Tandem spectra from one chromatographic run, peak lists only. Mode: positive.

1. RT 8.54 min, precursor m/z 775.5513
strong (>30%): 244.1651 233.1748 215.1454 186.1253 175.1341 117.0911
medium (5-30%): 773.5696 389.2544 302.2057 291.2157 273.1868 184.0713 99.0797 81.0294

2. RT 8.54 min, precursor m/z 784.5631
strong (>30%): 784.5695 750.5899 588.5357 260.2361 117.0907
medium (5-30%): 782.5722 782.0865 781.5853 505.3284 389.2564 278.2497 243.2075 215.1464 175.1310

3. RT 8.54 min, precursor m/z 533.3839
strong (>30%): 533.3823
medium (5-30%): 531.3873 282.2808
weak (<5%): 531.8373 530.2908 517.3617 331.2331 299.2997 283.2876 177.0909 149.0605 139.1102 113.0645 108.0815

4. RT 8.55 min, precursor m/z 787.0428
strong (>30%): 787.0421
medium (5-30%): 785.0674 784.5663 784.0644 750.5887 606.5435 588.5343 260.2364
weak (<5%): 621.4175 563.3796 273.1880 233.1790 175.1335 117.0909

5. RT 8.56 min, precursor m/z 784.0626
strong (>30%): 784.0622 750.5861 588.5325 260.2383 175.1336
medium (5-30%): 781.5795 505.3347 389.2497 328.3224 302.2088 273.1875 244.1647 243.2122 117.0900

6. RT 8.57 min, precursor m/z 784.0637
strong (>30%): 784.0668
medium (5-30%): 782.0914 781.5815 750.5911 737.5104 621.4177 588.5363 563.3795 505.3394 302.2075 260.2405 233.1756 175.1340 117.0905

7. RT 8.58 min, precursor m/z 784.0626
strong (>30%): 784.0621
medium (5-30%): 782.0880 781.5806 775.5507 621.4114 563.3765 505.3365 447.2925 302.2077 273.1870 215.1462 186.1238 175.1343 117.0908

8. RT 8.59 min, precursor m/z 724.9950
strong (>30%): 724.9933 117.0904 87.0426
medium (5-30%): 723.4701 723.0195 722.5131 721.5320 721.4815 704.9754 337.1172 233.1759 200.1210 175.1366 145.0876

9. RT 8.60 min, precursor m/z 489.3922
strong (>30%): 489.3908
medium (5-30%): 487.3653 487.3174 233.1521
weak (<5%): 410.7477 372.1010 350.1938 282.2871 243.1812 233.1174 207.0978 195.1734 175.0729 80.9397

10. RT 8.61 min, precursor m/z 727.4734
strong (>30%): 727.4722 725.4999 724.9952
medium (5-30%): 203.1290 87.0435
weak (<5%): 337.1026 233.1763 229.1456 215.1514 175.1336 145.0855 117.0906 108.0845 99.0813

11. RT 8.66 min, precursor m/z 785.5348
strong (>30%): 785.5377 365.1353
medium (5-30%): 783.5630 783.0540 737.5092 679.4603 621.4161 505.3376 447.2921 337.1034 313.2038 244.1672 233.1761 117.0908

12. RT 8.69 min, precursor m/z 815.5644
strong (>30%): 815.5651
medium (5-30%): 813.5887 813.0822 563.3788 186.1264 175.1281
weak (<5%): 812.5826 641.9409 525.3446 496.8350 273.1893 117.0899 99.0831 87.0434

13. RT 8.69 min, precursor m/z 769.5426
strong (>30%): 769.5353 767.5748 766.5085 750.6092 750.5781 749.5185 588.5404 260.2379 233.1747 115.0772 87.0430
medium (5-30%): 748.5081 719.4803 99.0784

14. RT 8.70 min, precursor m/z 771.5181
strong (>30%): 771.5173 769.5428 769.0388
medium (5-30%): 769.6699 768.5398 750.5963 748.5107 389.2574 337.1026 287.1829 214.1365 175.1346 117.0915 87.0423

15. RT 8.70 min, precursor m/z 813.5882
strong (>30%): 813.5811 810.5945 809.5948 809.4732 505.3369 175.1297 117.0899
medium (5-30%): 810.4768 795.5430 337.1092 331.2319 273.1765 244.1653 215.1471

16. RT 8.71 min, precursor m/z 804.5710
strong (>30%): 389.2473 186.1264 175.1334 117.0900
medium (5-30%): 804.5713 802.5654 801.5486 365.1374 302.2090 291.2134 273.1935 233.1727 215.1501 81.0309

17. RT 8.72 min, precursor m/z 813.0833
strong (>30%): 813.0824 175.1328 117.0902
medium (5-30%): 811.5433 809.5731 737.5084 621.4190 563.3786 447.2965 331.2137 302.2057 273.1919 186.1280 99.0797

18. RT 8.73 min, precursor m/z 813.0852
strong (>30%): 813.0847
medium (5-30%): 811.1046 810.5993 737.5012 679.4599 621.4204 563.3776 505.3357 447.2936 233.1798 186.1248 175.1335 117.0920 115.0752

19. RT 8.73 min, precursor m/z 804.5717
strong (>30%): 355.0309 273.1865 244.1645 233.1757 186.1242 175.1329 117.0900
medium (5-30%): 679.4636 621.4182 563.3763 447.2935 389.2682 215.1460 115.0740

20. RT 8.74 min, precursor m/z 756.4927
strong (>30%): 756.4937 754.5204 337.1038
medium (5-30%): 754.0171 733.4890 338.1095 203.1305 184.0725 87.0431
weak (<5%): 753.4940 733.9865 287.1873 200.1213 81.0279

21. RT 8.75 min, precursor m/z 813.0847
strong (>30%): 813.0853
medium (5-30%): 795.5438 737.4974 679.4590 621.4228 563.3763 505.3417 447.2943 389.2535 313.2043 273.1901 233.1760 175.1328 117.0919

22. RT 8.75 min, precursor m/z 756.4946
strong (>30%): 756.4937 754.5190 754.0160
medium (5-30%): 733.4978 338.1111 337.1035 229.1406 203.1288 87.0435
weak (<5%): 753.5267 200.1221 175.1317 157.1185 117.0896

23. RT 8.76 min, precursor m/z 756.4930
strong (>30%): 756.4941 754.5177 754.0168
medium (5-30%): 338.1114 337.1057 87.0436
weak (<5%): 753.5599 733.4932 365.1315 287.1891 258.1626 229.1478 200.1228 81.0298

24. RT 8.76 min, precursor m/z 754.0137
strong (>30%): 754.0143 87.0434
medium (5-30%): 752.0325 751.5289 733.9869 733.4988 411.3728 338.1108 337.1056 229.1479 203.1338 200.1217 175.1347 81.0324

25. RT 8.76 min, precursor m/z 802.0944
strong (>30%): 679.4598 563.3772 505.3393 447.2936 389.2530 302.2086 273.1891 244.1656 233.1765 215.1466 186.1253 175.1328 117.0907 115.0742

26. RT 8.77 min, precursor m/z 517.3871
strong (>30%): 517.3875 233.1167
medium (5-30%): 515.3568 235.1307 234.1196
weak (<5%): 515.4232 476.8930 473.8213 473.4202 451.3237 251.1281 212.1332 195.1384 189.0960

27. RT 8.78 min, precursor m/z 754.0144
strong (>30%): 754.0201 751.5519 337.1056 87.0433
medium (5-30%): 752.5131 752.0389 734.4980 733.4830 704.4671 339.1121 229.1436 203.1274 200.1213 184.0733

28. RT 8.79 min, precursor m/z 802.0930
strong (>30%): 679.4603 621.4177 505.3305 447.2914 389.2527 302.2084 273.1890 244.1665 233.1756 215.1465 186.1245 175.1331 117.0909 99.0799

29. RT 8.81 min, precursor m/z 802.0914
strong (>30%): 800.5379 679.4623 621.4178 563.3742 505.3343 447.2976 389.2512 302.2101 273.1884 244.1668 215.1459 186.1240 175.1324 117.0910

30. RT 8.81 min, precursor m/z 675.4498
strong (>30%): 675.4526 673.4707 365.1352 337.1061
medium (5-30%): 672.9734 672.4948 652.4502 403.2491 366.1422 206.1400 99.0793 87.0449
weak (<5%): 625.3162 283.2536

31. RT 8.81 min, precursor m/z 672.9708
strong (>30%): 672.9780 671.4691 670.9959 670.9536 670.4647 669.9413 669.4274 99.0810
medium (5-30%): 670.8879 612.4633 594.4142 357.2849 351.2202 157.1210

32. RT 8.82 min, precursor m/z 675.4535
strong (>30%): 675.4501 673.4703 365.1339 337.1036
medium (5-30%): 673.3993 672.9787 672.9385 672.5107 631.4032 366.1382 235.1627 177.1161 157.1231 99.0792

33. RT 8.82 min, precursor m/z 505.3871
strong (>30%): 505.3870 503.2890
medium (5-30%): 503.3628 487.3206 446.2806 441.0736 274.9933 267.2745 197.0639 192.1021 173.1007 171.1406 157.0873 123.0100

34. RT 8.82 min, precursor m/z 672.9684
strong (>30%): 672.9691 671.4335 670.9552 670.4569 669.4543 365.1454 293.2046 206.1396 99.0739
medium (5-30%): 669.9318 652.4481 643.4518 233.1751 157.1202

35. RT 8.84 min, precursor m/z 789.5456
strong (>30%): 787.5366 787.0441 786.6206 786.5416 786.0189 785.5239 117.0928
medium (5-30%): 785.6254 287.1853 233.1758 175.1338 115.0754 99.0802 87.0455

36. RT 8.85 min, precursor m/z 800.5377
strong (>30%): 800.5357 798.0544 117.0909
medium (5-30%): 798.5674 621.4173 563.3784 505.3394 447.2918 273.1888 244.1680 233.1787 215.1458 175.1341 101.0956

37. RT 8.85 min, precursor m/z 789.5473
strong (>30%): 787.0311 786.5309 786.0214 785.5173
medium (5-30%): 788.0390 787.5544 786.6063 785.6020 233.1776 229.1425 200.1217 175.1346 117.0926 87.0435

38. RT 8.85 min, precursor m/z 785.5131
strong (>30%): 785.5151 783.5395 783.0408
medium (5-30%): 783.4593 762.5035 366.1425 365.1410 337.1063 229.1463 175.1346 117.0919 99.0809 87.0428 81.0299

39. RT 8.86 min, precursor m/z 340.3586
strong (>30%): 340.3584
medium (5-30%): 338.3438 338.1100
weak (<5%): 338.1936 337.1103 333.1768 321.3122 240.2396 163.0755 102.0907 97.0999 95.0829 88.0753 87.0411

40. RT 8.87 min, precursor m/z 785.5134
strong (>30%): 785.5164 783.0354
medium (5-30%): 783.5383 763.0148 762.5079 287.1866 200.1194 117.0910 87.0424
weak (<5%): 621.4250 445.2380 337.0999 229.1419 99.0787

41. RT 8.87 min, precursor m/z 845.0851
strong (>30%): 845.0836
medium (5-30%): 843.5735 843.1044 842.6039 842.0996 841.5822 365.1364
weak (<5%): 843.0103 505.3376 366.1396 337.1086 233.1755 175.1353 117.0909

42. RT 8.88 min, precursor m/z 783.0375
strong (>30%): 783.0381 780.5625 87.0437
medium (5-30%): 781.4918 781.0554 779.5247 779.4628 779.0327 763.0158 762.5153 365.1379 233.1731 203.1278 175.1349

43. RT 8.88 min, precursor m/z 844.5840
strong (>30%): 844.5812
medium (5-30%): 842.6098 842.1016 841.5797 273.1884 117.0909
weak (<5%): 840.9066 795.5492 533.3807 365.1330 337.1038 331.2273 291.2203 175.1338

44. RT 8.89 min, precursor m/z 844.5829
strong (>30%): 844.5811
medium (5-30%): 842.6123 842.1074 841.5815 175.1340
weak (<5%): 834.1080 679.4567 621.4179 505.3315 365.1346 337.1082 302.2087 215.1428 117.0918

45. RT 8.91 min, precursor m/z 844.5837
strong (>30%): 844.5826
medium (5-30%): 842.6044 842.1053
weak (<5%): 841.5762 841.0881 679.4594 621.4178 563.3795 505.3434 389.2523 244.1632 175.1324 117.0894 101.0944

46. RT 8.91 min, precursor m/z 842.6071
strong (>30%): 842.6064 117.0904
medium (5-30%): 841.0998 840.6354 839.6199 839.5702 795.5481 737.4965 679.4586 621.4066 563.3708 389.2532 233.1737 175.1313

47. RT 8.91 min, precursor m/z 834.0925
strong (>30%): 302.2084 273.1865 175.1337 117.0902
medium (5-30%): 563.3737 505.3346 389.2506 331.2275 244.1681 233.1768 215.1439 186.1248 157.1236 101.0967

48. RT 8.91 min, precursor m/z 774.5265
strong (>30%): 87.0429
medium (5-30%): 772.5781 772.5418 771.5303 345.2211 261.1658 233.1698 229.1448 215.1524 203.1280 200.1217 145.0858 117.0901 81.0308

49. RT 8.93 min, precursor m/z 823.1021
strong (>30%): 291.2161 233.1757 175.1346 157.1216 117.0908 115.0762 101.0977
medium (5-30%): 821.5938 820.5966 262.1922 251.1931 215.1615 108.0854 87.0441

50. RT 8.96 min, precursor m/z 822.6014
strong (>30%): 291.2178 233.1752 204.1549 175.1334 157.1255 117.0909
medium (5-30%): 820.5811 262.1951 195.1525 115.0750 108.0853 101.0958 99.0797 87.0426

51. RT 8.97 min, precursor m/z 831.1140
strong (>30%): 679.4592 621.4202 563.3821 505.3356 447.2938 389.2549 331.2267 302.2073 273.1888 244.1664 215.1464 186.1253 175.1329 117.0906

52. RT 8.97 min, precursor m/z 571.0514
strong (>30%): 571.0549
medium (5-30%): 505.3422 310.3161 284.2857 283.2813 186.1234
weak (<5%): 567.5729 447.2901 439.2951 409.2691 319.1883 312.3198 115.0723 99.0807

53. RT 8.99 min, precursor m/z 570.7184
strong (>30%): 570.7203
medium (5-30%): 567.5729 312.3182 311.3165 283.2832 282.2814 247.8317 186.1224 81.0307
weak (<5%): 568.5701 563.3800 447.2914 310.3195 157.1254

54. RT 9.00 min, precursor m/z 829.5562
strong (>30%): 829.5607 679.4643 621.4159 563.3773 505.3340 447.2940 389.2554 302.2066 244.1665 233.1754 186.1256 175.1308 117.0909 115.0752

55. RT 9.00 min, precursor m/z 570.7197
strong (>30%): 570.7219
medium (5-30%): 568.5732 567.5762 563.3788 312.3177 311.3157 310.3154 284.2841 283.2835 282.2832 247.8263 215.1447 117.0904
weak (<5%): 175.1341

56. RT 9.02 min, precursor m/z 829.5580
strong (>30%): 829.5636 827.5794 827.0826 737.5029 621.4182 505.3358 244.1651 233.1771 215.1453 175.1335 157.1234 117.0909 101.0960
medium (5-30%): 302.2091

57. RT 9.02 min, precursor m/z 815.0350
strong (>30%): 815.0409 812.0549
medium (5-30%): 813.0599 812.5507 811.5954 792.0395 791.5255 417.2458 233.1742 229.1452 175.1349 117.0887 99.0830 87.0430

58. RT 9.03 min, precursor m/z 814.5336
strong (>30%): 814.5370 812.5611 812.0596
medium (5-30%): 812.6270 811.6248 791.5347 117.0907 99.0802 87.0426
weak (<5%): 792.0406 371.2440 331.2343 203.1254 200.1207

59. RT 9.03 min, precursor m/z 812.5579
strong (>30%): 812.5604 810.5936 809.5817 87.0438
medium (5-30%): 810.0876 792.5367 792.0311 791.5363 763.0082 652.5850 203.1268 145.0840 117.0933 99.0797

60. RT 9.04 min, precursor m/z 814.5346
strong (>30%): 814.5359 812.5623
medium (5-30%): 812.0559 792.0356 791.5342 87.0427
weak (<5%): 812.6262 811.6247 316.2157 229.1423 203.1287 175.1346 101.0953 81.0301

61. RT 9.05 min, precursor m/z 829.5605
strong (>30%): 829.5590 117.0903
medium (5-30%): 827.5762 827.0724 807.0663 737.4972 679.4521 563.3790 505.3350 447.2885 302.2118 291.2142 244.1661 175.1341

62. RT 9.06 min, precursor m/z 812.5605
strong (>30%): 812.5623 809.5801 792.0328 791.5275 87.0441
medium (5-30%): 810.5839 810.0756 792.5396 337.1091 287.1839 203.1322 175.1312 99.0794 81.0314

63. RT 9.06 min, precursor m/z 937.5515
strong (>30%): 937.5557
medium (5-30%): 935.5358 881.4946 808.4183 751.3411
weak (<5%): 935.6774 842.4960 809.4053 807.4235 779.4137 764.5724 752.3522 349.0201 307.2686

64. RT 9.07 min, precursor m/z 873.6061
strong (>30%): 873.6042
medium (5-30%): 871.6298 871.1253 117.0895
weak (<5%): 870.9661 863.1287 737.5026 679.4713 620.4083 389.2571 273.1877 233.1719 175.1354 81.0306

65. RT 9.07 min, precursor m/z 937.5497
strong (>30%): 937.5549
medium (5-30%): 935.6966 935.5406 881.4818 807.4061
weak (<5%): 933.6714 933.6350 845.0988 779.4309 752.3542 751.3544 695.2990 337.1152 307.2581

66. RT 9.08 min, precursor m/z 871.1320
strong (>30%): 871.1281 679.4693 117.0922
medium (5-30%): 869.6184 868.6506 867.5895 737.5090 621.4263 587.5490 563.3784 505.3346 273.1900 233.1777 115.0770

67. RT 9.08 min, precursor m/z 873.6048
strong (>30%): 873.6056 871.6304 871.1271
medium (5-30%): 117.0920
weak (<5%): 870.5846 870.1232 737.4997 679.4619 563.3801 505.3417 447.2965 302.2087 215.1445 206.1393

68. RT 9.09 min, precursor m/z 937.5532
strong (>30%): 937.5579
medium (5-30%): 935.5448 933.6281 881.4858 807.4211 766.5665 765.5624 764.5691 705.3465 337.0996
weak (<5%): 779.4094 656.2921 307.2660 251.1268

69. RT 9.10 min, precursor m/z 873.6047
strong (>30%): 873.6051
medium (5-30%): 871.6277 871.1292
weak (<5%): 870.6210 870.1249 853.5777 737.5016 621.4285 563.3820 505.3376 447.2923 389.2569 175.1332 117.0924

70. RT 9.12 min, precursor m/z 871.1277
strong (>30%): 871.1276
medium (5-30%): 868.6482 862.6133 795.5443 737.4973 679.4575 621.4226 563.3801 505.3366 447.2948 389.2516 175.1333 117.0908 99.0789

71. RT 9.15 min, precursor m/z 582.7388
strong (>30%): 447.2967 438.2846 409.2715 389.2516 302.2095 282.2797 273.1877 267.1798 247.8336 244.1647 215.1461 186.1268 117.0900 81.0320

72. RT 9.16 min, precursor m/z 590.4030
strong (>30%): 590.4022 588.5530 587.5490
medium (5-30%): 505.3368 447.2916 247.8312 186.1248 175.1353
weak (<5%): 389.2494 331.2199 267.1801 248.1644 228.8187 117.0899

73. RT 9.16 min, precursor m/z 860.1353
strong (>30%): 858.5842 737.5051 679.4622 621.4172 505.3349 447.2950 389.2523 302.2093 273.1884 244.1676 215.1456 186.1242 175.1336 117.0909

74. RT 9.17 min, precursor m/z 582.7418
strong (>30%): 505.3299 447.2935 409.2642 389.2510 273.1851 247.8322 244.1641 233.1723 228.8178 215.1474 186.1227 175.1305 117.0912 81.0309

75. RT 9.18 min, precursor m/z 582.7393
strong (>30%): 563.3734 505.3324 447.2955 438.2846 409.2672 389.2524 380.2445 351.2280 302.2123 247.8315 215.1469 186.1233 157.1257 117.0917

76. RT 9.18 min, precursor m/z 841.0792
strong (>30%): 841.0845 821.0496 87.0437
medium (5-30%): 839.1046 838.6102 821.5649 820.5562 233.1740 203.1299 175.1329 117.0904 99.0799 88.0474 81.0299

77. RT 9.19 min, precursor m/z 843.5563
strong (>30%): 843.5581 841.5790 841.0799
medium (5-30%): 87.0437
weak (<5%): 841.8950 841.2370 840.5949 839.6077 821.0596 820.5454 203.1290 117.0907 99.0825 81.0294

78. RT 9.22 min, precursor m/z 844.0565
strong (>30%): 844.0580 841.5812 841.0790
medium (5-30%): 842.0820 841.2421 821.0565 820.5517 200.1223 87.0432
weak (<5%): 841.9145 337.1065 229.1442 203.1314 117.0899

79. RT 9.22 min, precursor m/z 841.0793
strong (>30%): 841.0792 87.0435
medium (5-30%): 839.2551 839.1064 838.5971 821.5479 821.0628 820.5545 337.1021 203.1270 175.1351 145.0870 117.0901 81.0315

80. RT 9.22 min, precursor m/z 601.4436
strong (>30%): 601.4412 317.1728
medium (5-30%): 599.4715 599.3745 598.4463 598.4000 505.3437 365.1349 319.1855 318.1752 186.1243 175.1297 137.0981
weak (<5%): 411.3632

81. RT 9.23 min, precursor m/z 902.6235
strong (>30%): 902.6277
medium (5-30%): 900.6564 900.2850 900.1531 899.6676 899.6360 899.5801 898.6610 874.1114 735.4950 679.4622 588.5522 587.5364 87.0438

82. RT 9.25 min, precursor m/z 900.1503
strong (>30%): 900.1468 897.6749 897.6082 175.1333
medium (5-30%): 814.5330 737.4897 587.5507 563.3832 559.5082 505.3399 447.2918 117.0894 99.0819 87.0412

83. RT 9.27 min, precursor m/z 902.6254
strong (>30%): 902.6241
medium (5-30%): 900.6525 900.1502 899.6815 899.6270 899.1302 621.4165 175.1333 117.0900
weak (<5%): 587.5605 561.3588 447.2908 273.1841 87.0452

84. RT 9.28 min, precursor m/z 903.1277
strong (>30%): 903.1260 900.1487
medium (5-30%): 901.6143 901.1502 900.6464 505.3368 117.0909
weak (<5%): 899.6638 899.1333 737.4973 563.3734 447.2952 233.1743 175.1342

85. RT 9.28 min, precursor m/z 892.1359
strong (>30%): 889.6542 795.5512 737.5035 679.4633 447.2994 389.2584 273.1859 244.1645 215.1461 186.1259 175.1332 157.1271 117.0901 101.0960

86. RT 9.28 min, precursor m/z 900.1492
strong (>30%): 900.1434 117.0913
medium (5-30%): 897.6729 795.5523 679.4622 621.4179 563.3755 505.3404 447.2999 389.2472 233.1792 175.1346 157.1033 115.0741

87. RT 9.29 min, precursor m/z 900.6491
strong (>30%): 900.6470 117.0923
medium (5-30%): 899.1310 898.1618 897.6700 795.5459 679.4608 621.4182 563.3751 505.3396 447.2929 233.1743 175.1344 87.0436

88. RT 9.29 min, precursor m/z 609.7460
strong (>30%): 609.7490
medium (5-30%): 505.3309 447.2895 267.1807 233.1706 186.1232 117.0899 115.0749 99.0802 87.0424
weak (<5%): 389.2396 387.2423 322.1930 313.2024

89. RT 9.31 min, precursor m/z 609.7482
strong (>30%): 609.7498
medium (5-30%): 247.8318 233.1754 215.1421 186.1230 117.0910
weak (<5%): 447.2945 445.2753 371.2463 286.8680 273.6951 267.1844 99.0808 81.0307

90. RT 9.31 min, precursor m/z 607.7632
strong (>30%): 605.4040 604.4552 604.4015 505.3347 447.2946 438.2870 319.1902 286.8655 267.1791 247.8308 215.1444 186.1279 157.1225 117.0907

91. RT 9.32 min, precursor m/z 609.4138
strong (>30%): 609.4131
medium (5-30%): 267.1777 117.0932
weak (<5%): 505.3361 447.2941 389.2562 371.2438 302.2098 286.8557 247.8315 244.1649 175.1321 157.1283 81.0318

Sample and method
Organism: Homo sapiens
MS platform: maXis
Study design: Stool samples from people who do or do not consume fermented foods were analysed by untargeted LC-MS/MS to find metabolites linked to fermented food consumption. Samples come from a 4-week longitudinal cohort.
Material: feces
Data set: Danone fermentation study
